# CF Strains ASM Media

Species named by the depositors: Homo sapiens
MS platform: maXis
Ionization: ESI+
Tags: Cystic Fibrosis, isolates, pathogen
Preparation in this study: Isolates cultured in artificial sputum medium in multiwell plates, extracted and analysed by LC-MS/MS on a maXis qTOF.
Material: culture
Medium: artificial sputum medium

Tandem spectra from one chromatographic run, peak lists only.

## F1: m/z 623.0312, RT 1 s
mass	RA
247.924	10
289.946	15
330.936	10
331.952	20
332.986	14
349.967	12
351.958	28
353.949	9
373.963	22
393.964	9
395.960	20
415.968	13
424.802	14
455.986	22
457.985	21
476.003	22
477.992	40
478.997	19
494.037	11
540.010	88
541.014	17
558.018	18
607.194	16
623.030	100

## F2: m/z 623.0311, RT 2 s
mass	RA
267.943	24
273.910	20
290.050	21
290.928	14
342.267	21
352.942	22
354.990	18
373.959	15
393.954	12
393.979	20
395.961	17
400.814	19
412.990	17
415.980	29
416.962	18
455.985	36
457.989	38
476.009	25
477.994	22
540.004	72
558.016	54
623.029	100

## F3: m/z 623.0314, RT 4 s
mass	RA
289.947	13
311.948	16
331.948	18
333.952	16
373.971	22
393.971	21
413.976	29
414.971	16
415.973	24
455.992	39
475.993	20
477.990	43
478.043	12
498.984	14
540.006	100
540.066	13
541.016	18
558.014	36
623.030	100

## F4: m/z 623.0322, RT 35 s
mass	RA
167.046	13
202.115	13
205.963	14
206.971	15
244.131	15
269.927	13
270.061	14
290.007	18
316.039	21
331.948	12
337.109	15
351.959	15
352.946	11
354.945	10
373.072	9
373.961	16
393.970	19
412.967	17
413.983	22
415.972	12
455.989	14
475.996	26
477.989	30
478.978	11
540.007	73
541.003	14
558.013	28
623.029	100

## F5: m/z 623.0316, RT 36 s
mass	RA
180.967	25
226.970	24
239.131	23
245.929	24
247.919	16
256.261	26
269.069	22
270.974	24
274.926	21
279.097	15
288.992	22
300.841	16
309.966	24
310.999	24
311.940	17
321.124	25
333.947	21
351.958	52
393.970	37
413.974	35
415.963	18
416.960	32
455.988	28
476.000	25
477.989	46
540.005	100
558.011	60
602.005	15
623.030	100

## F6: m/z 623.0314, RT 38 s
mass	RA
88.974	14
208.977	18
292.922	11
332.961	9
351.957	21
353.962	9
393.976	14
413.973	14
415.965	12
417.053	15
431.027	15
455.988	33
459.079	16
475.994	21
476.984	10
477.992	17
540.004	67
558.016	16
619.061	15
623.028	100

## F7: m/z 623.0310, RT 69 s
mass	RA
112.874	13
167.013	10
182.970	10
209.852	10
214.863	12
245.933	12
248.914	16
248.975	10
250.939	14
267.939	24
269.937	11
291.943	10
292.932	14
318.355	11
331.953	13
385.081	12
393.966	13
394.975	11
395.964	16
413.980	17
415.976	18
417.033	10
427.048	14
452.023	11
455.988	15
457.982	17
475.992	13
477.992	36
478.978	28
516.948	12
540.003	100
541.000	16
541.077	19
558.028	23
620.496	12
623.032	88

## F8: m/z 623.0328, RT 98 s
mass	RA
180.919	20
204.977	18
218.210	19
227.926	17
228.912	15
247.935	33
248.974	18
266.993	20
267.939	17
268.769	16
285.949	15
289.942	23
289.966	15
307.958	21
327.096	15
331.953	24
351.091	20
352.985	17
353.957	18
385.054	17
393.971	78
395.952	22
413.970	20
416.959	20
450.946	16
455.988	38
475.992	35
477.037	20
477.993	42
479.006	16
488.089	16
490.987	16
540.007	100
568.826	16
613.101	24
623.032	98

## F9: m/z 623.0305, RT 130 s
mass	RA
125.988	17
149.940	13
225.992	13
227.974	12
247.910	19
268.909	13
271.058	13
274.930	14
288.003	19
289.942	14
290.935	13
291.936	32
330.962	14
331.948	27
332.957	12
333.959	13
393.970	52
394.984	15
411.982	15
413.975	31
414.971	12
415.978	22
451.829	12
466.249	16
475.989	32
477.993	29
478.994	24
492.296	12
494.029	15
495.999	13
540.008	73
541.007	13
558.020	26
559.005	13
617.040	16
623.028	100

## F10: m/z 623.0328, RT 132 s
mass	RA
167.936	18
209.970	17
212.907	19
243.954	24
254.929	17
261.891	20
289.935	19
290.914	15
290.941	17
309.950	21
329.948	21
331.952	33
333.803	18
336.937	22
351.958	23
395.961	22
396.250	20
399.720	17
408.097	18
412.817	19
413.979	46
415.973	32
455.997	23
456.081	15
456.250	26
458.955	33
477.991	91
478.089	25
479.005	17
487.755	17
526.509	19
540.003	96
541.014	16
558.021	27
559.009	15
623.033	100

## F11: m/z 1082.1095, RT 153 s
mass	RA
96.924	13
142.108	7
143.074	8
144.079	100
145.084	10
146.073	11
161.109	32
162.111	15
196.038	7
211.003	8
235.027	7
298.109	4
400.007	6
501.241	7
586.035	6
684.860	7
729.657	5
777.297	6
807.732	5
834.940	5
836.900	5
910.529	8
920.972	7
922.010	7
925.030	6
963.369	6
974.426	5
977.338	6
977.382	9
1013.220	5
1021.958	9
1056.458	4
1059.374	4

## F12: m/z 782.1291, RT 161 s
mass	RA
103.878	8
126.057	11
138.054	9
144.081	100
145.090	10
161.106	22
162.081	12
168.064	9
169.072	11
172.108	15
180.086	10
186.076	11
204.086	27
222.097	9
250.105	8
259.097	10
268.059	8
288.114	9
315.082	8
329.128	8
347.153	9
348.139	8
374.975	8
419.159	8
447.121	8
462.219	9
480.220	10
508.056	11
524.273	8
550.290	8
552.250	8
554.256	8
557.987	11
622.036	8
623.021	11
648.884	8

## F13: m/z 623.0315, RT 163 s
mass	RA
96.048	34
115.083	19
126.051	24
138.058	26
139.048	20
144.079	22
168.068	21
199.105	27
203.990	19
221.106	24
237.968	27
267.116	25
272.156	19
275.917	21
290.105	19
290.926	31
292.959	22
311.111	20
311.943	28
334.933	24
342.113	29
353.953	21
355.987	19
359.076	23
393.972	36
405.008	22
413.319	19
413.975	27
455.998	25
466.069	24
475.998	32
477.995	30
540.005	97
540.065	31
558.014	40
623.035	100

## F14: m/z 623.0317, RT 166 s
mass	RA
123.942	25
125.995	29
138.058	27
162.074	25
165.007	25
167.082	27
168.813	26
204.087	25
218.063	28
238.088	28
245.073	32
248.981	26
270.983	38
273.104	26
275.029	26
360.105	27
373.202	27
373.971	27
396.947	27
398.966	46
399.995	25
408.954	26
416.165	26
432.155	26
435.994	26
455.994	28
463.669	27
469.013	25
477.991	78
478.991	29
533.296	27
540.001	100
558.017	40
606.244	27
620.105	27
623.035	64

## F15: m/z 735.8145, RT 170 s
mass	RA
127.059	16
138.056	29
165.084	15
166.071	13
168.060	11
172.107	14
186.073	21
188.085	17
204.085	100
222.098	14
223.132	12
240.116	14
276.111	11
277.163	15
330.145	14
351.973	15
372.193	12
413.161	11
424.089	12
440.701	13
441.009	14
479.196	19
499.196	13
507.055	20
511.048	11
517.011	12
517.137	12
528.116	12
529.076	14
571.872	17
620.268	13
635.189	12
664.281	11
695.261	17
710.979	13
734.185	11

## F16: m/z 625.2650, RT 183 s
mass	RA
101.073	5
102.054	8
121.003	7
154.084	7
185.103	6
201.124	7
203.066	7
258.116	6
269.183	7
270.182	7
373.936	8
376.763	5
380.073	11
383.195	5
385.053	5
413.671	7
413.990	6
417.021	6
432.031	6
462.856	6
470.323	7
477.052	6
491.040	6
494.092	10
505.259	5
530.632	5
541.005	6
552.778	8
589.273	6
620.665	10
621.778	7
622.029	100
622.138	6
622.178	8
623.034	45
623.111	6

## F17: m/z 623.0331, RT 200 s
mass	RA
156.072	27
168.974	30
170.081	25
234.129	25
241.087	25
249.160	29
263.077	24
265.141	24
271.140	24
274.110	28
287.955	24
295.137	31
306.159	28
331.957	27
342.080	27
343.180	27
349.090	24
351.955	25
352.974	25
357.162	27
370.959	29
392.095	26
397.098	24
404.176	24
413.984	27
440.050	24
455.980	47
477.997	42
478.027	31
485.988	32
540.009	100
544.036	25
558.016	80
561.256	30
567.333	24
623.035	98

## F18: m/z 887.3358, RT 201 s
mass	RA
120.053	8
156.082	11
334.079	7
337.105	7
339.848	13
355.114	10
360.080	10
362.077	10
385.944	10
395.207	8
397.926	8
406.201	8
437.182	10
447.180	8
452.214	9
455.093	7
459.181	7
489.135	8
496.092	9
507.178	7
508.307	8
553.162	7
557.241	7
618.285	9
637.301	11
665.358	8
665.681	9
671.242	9
720.286	9
728.268	9
728.404	11
746.257	7
747.266	9
829.315	14
853.306	11
887.334	100

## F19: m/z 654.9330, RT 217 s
mass	RA
68.076	12
84.080	14
129.101	21
158.030	12
185.087	19
212.107	12
275.168	14
276.158	12
283.122	16
293.191	17
338.084	14
339.122	100
343.920	16
381.136	22
390.066	13
394.085	15
424.036	14
426.106	12
464.962	17
492.019	17
494.986	12
520.647	15
522.186	19
522.995	12
526.715	15
528.674	18
533.025	13
538.906	11
544.680	18
557.682	17
565.129	12
576.961	12
581.223	13
624.086	12
635.372	17
637.431	15

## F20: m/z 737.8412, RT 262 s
mass	RA
102.053	5
197.137	3
219.200	6
250.999	5
260.129	4
274.861	4
293.306	3
299.167	3
311.224	3
324.116	5
325.133	6
330.022	5
342.076	4
361.091	3
381.047	5
381.134	100
381.354	4
382.141	27
382.223	5
383.137	8
432.986	3
457.058	4
508.038	4
517.115	4
523.845	4
532.723	4
533.227	4
538.196	5
576.957	4
584.963	3
627.866	4
630.434	5
636.704	4
644.007	12
681.380	4
697.933	4

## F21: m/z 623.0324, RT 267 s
mass	RA
125.988	20
129.052	18
129.107	20
173.010	17
189.962	18
205.099	17
249.986	22
257.114	17
267.942	19
270.977	18
275.043	17
278.988	17
281.122	19
311.939	17
312.958	21
314.222	17
331.982	18
347.958	19
373.956	24
377.064	17
380.953	16
387.069	18
393.965	19
395.986	19
413.976	30
455.994	51
457.987	18
477.993	29
504.219	19
508.240	25
523.877	17
540.003	100
542.014	27
556.552	18
570.239	18
623.031	64

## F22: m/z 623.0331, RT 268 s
mass	RA
167.988	29
182.132	25
183.005	25
191.965	39
212.942	30
213.026	27
216.127	30
245.089	29
248.978	25
254.926	25
261.950	24
266.149	24
268.987	34
287.949	25
291.943	23
328.183	30
331.968	30
354.943	29
359.191	29
377.288	30
393.973	36
413.978	25
415.973	32
435.977	24
455.995	25
458.870	29
475.994	58
476.039	23
495.990	25
540.005	98
541.014	37
558.023	100
560.079	23
576.341	25
582.187	33
623.038	98

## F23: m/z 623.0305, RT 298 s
mass	RA
86.040	24
182.968	25
203.069	23
255.008	22
262.874	22
268.974	27
274.931	23
286.271	24
287.952	22
311.006	21
346.143	31
351.985	23
353.023	23
358.847	25
367.270	22
389.925	26
393.968	32
413.658	24
413.979	24
446.836	21
454.198	24
455.991	51
475.994	23
477.987	24
489.240	22
494.854	27
497.009	22
505.966	23
506.793	26
540.007	90
541.073	27
551.751	32
558.026	28
571.845	25
621.314	26
623.031	100

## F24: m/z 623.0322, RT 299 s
mass	RA
129.109	18
142.003	21
165.002	19
208.975	25
234.102	19
251.005	15
261.197	17
264.963	19
266.009	19
269.999	17
290.927	18
292.939	17
326.223	20
348.755	16
352.950	22
353.023	18
375.033	19
377.906	20
393.972	36
394.002	18
395.967	16
409.042	19
415.979	24
428.176	17
434.965	16
435.986	18
441.298	18
457.971	24
477.991	36
501.718	17
540.009	35
541.018	18
542.007	16
558.018	43
579.332	20
623.025	100

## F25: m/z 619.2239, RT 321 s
mass	RA
105.075	40
106.047	39
134.999	30
141.048	36
176.986	25
241.211	28
243.945	44
271.230	100
286.143	35
299.170	32
320.066	41
331.005	30
331.953	57
333.952	57
349.014	29
353.953	24
368.162	47
371.997	25
378.907	31
415.962	28
416.968	26
418.988	26
438.671	25
456.077	30
462.539	24
465.069	32
468.664	27
469.026	25
475.992	27
477.996	40
496.004	37
531.347	29
540.000	100
556.950	37
563.391	28
601.559	27

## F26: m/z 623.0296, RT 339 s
mass	RA
98.110	28
110.072	22
131.002	25
133.087	30
186.969	29
192.083	25
217.034	22
249.905	23
289.952	21
293.950	22
311.953	23
331.962	32
332.954	30
334.959	22
351.944	25
354.956	38
355.128	27
390.821	30
415.257	31
415.972	28
416.392	22
434.971	23
455.984	87
456.047	26
457.003	22
478.999	24
479.959	23
501.219	22
538.012	22
540.004	55
540.079	28
541.005	29
558.026	78
565.696	25
621.418	85
623.029	100

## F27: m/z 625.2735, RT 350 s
mass	RA
85.027	8
111.115	8
125.135	10
151.010	8
164.918	6
175.040	6
194.028	7
199.849	10
211.039	7
226.150	6
227.953	10
243.274	6
275.930	8
289.939	7
299.256	100
300.260	29
301.262	14
302.249	6
309.955	8
311.946	7
339.148	8
361.964	8
413.274	8
415.970	11
450.102	6
453.184	13
461.027	8
475.987	9
478.997	7
485.996	7
494.964	8
540.001	12
541.447	7
622.030	42
622.111	6
623.033	32

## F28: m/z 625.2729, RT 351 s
mass	RA
111.080	5
111.126	4
151.142	3
155.008	8
164.959	4
165.161	4
187.034	3
191.962	4
199.768	3
211.052	4
243.231	11
245.933	5
257.112	5
267.116	3
291.003	4
299.259	100
300.262	15
300.320	3
374.959	4
393.974	4
414.038	4
415.974	3
442.777	3
444.079	4
453.181	6
454.190	3
476.994	3
477.987	7
479.985	4
540.013	7
541.119	5
547.477	3
551.312	4
558.003	3
622.030	38
623.027	23

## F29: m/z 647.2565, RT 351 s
mass	RA
136.071	11
136.979	14
142.943	11
155.085	11
162.049	8
176.988	11
195.000	22
216.124	11
234.132	10
243.234	18
251.031	10
253.066	12
256.956	20
259.110	9
259.177	11
269.037	10
269.066	11
283.105	14
299.257	60
300.262	37
305.218	12
306.991	13
315.167	10
331.000	21
349.005	100
349.047	12
349.190	10
356.171	16
377.141	11
409.171	9
453.195	9
486.273	9
523.285	9
539.036	13
569.034	10
644.992	11

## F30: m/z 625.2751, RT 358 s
mass	RA
85.100	12
101.061	13
179.971	9
201.977	9
234.978	9
237.150	10
290.928	12
299.257	100
300.262	20
301.126	10
301.262	11
317.185	9
353.179	11
377.257	12
387.980	11
388.051	9
393.973	10
398.962	10
413.974	12
415.968	15
416.014	17
416.996	9
434.982	10
446.315	10
456.994	10
457.802	9
467.103	10
475.991	17
477.993	12
495.990	9
515.146	10
540.010	21
541.011	11
558.035	10
622.026	93
623.024	32
